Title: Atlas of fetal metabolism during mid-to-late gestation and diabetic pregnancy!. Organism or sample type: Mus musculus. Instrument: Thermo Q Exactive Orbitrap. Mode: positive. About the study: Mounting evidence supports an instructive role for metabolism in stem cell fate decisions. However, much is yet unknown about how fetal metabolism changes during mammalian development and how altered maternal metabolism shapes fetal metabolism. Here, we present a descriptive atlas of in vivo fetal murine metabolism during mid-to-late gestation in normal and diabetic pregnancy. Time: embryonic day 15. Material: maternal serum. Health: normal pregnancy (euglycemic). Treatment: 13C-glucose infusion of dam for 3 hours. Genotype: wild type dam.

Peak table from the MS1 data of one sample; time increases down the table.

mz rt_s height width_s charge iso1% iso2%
206.0939 302 8.5e4 28 - - -
169.0576 302 5.2e4 25 - - -
820.2626 302 4.9e4 31 - - -
132.0652 302 4.7e4 34 - - -
296.1259 302 3.9e4 16 - - -
130.0643 302 3.8e4 28 - - -
143.0721 302 3.3e4 31 - - -
160.0751 302 2.6e4 34 - - -
117.0562 302 2.3e4 19 - - -
260.1481 302 1.7e4 40 - - -
205.0196 305 1.2e5 22 - - -
205.0863 305 1.1e5 28 - - -
148.0599 305 1.0e5 40 - - -
205.0666 305 1.0e5 19 - - -
136.0422 305 1.0e5 28 - - -
278.1697 305 8.4e4 22 - - -
218.1127 305 8.1e4 31 1 25 -
205.1303 305 7.8e4 13 - - -
205.0883 305 7.6e4 22 - - -
173.1278 305 7.0e4 31 - - -
188.1392 305 5.0e4 22 - - -
188.0609 305 4.6e4 25 - - -
351.1646 305 4.3e4 22 - - -
205.1103 305 3.5e4 22 - - -
170.9692 305 3.5e4 31 - - -
201.0862 305 3.1e4 49 - - -
245.0621 305 3.0e4 34 - - -
138.0373 305 2.8e4 25 - - -
336.1750 305 2.3e4 19 - - -
138.0976 305 2.0e4 25 - - -
132.0625 308 2.0e5 31 - - -
443.2267 308 5.8e4 28 - - -
371.1461 308 3.5e4 25 - - -
208.0596 308 3.5e4 40 - - -
250.1386 308 2.6e4 19 - - -
245.1595 308 1.7e4 12 - - -
186.1481 308 1.7e4 56 - - -
186.1232 308 1.6e4 37 - - -
129.0656 312 1.6e5 31 - - -
676.2061 312 1.4e5 56 - - -
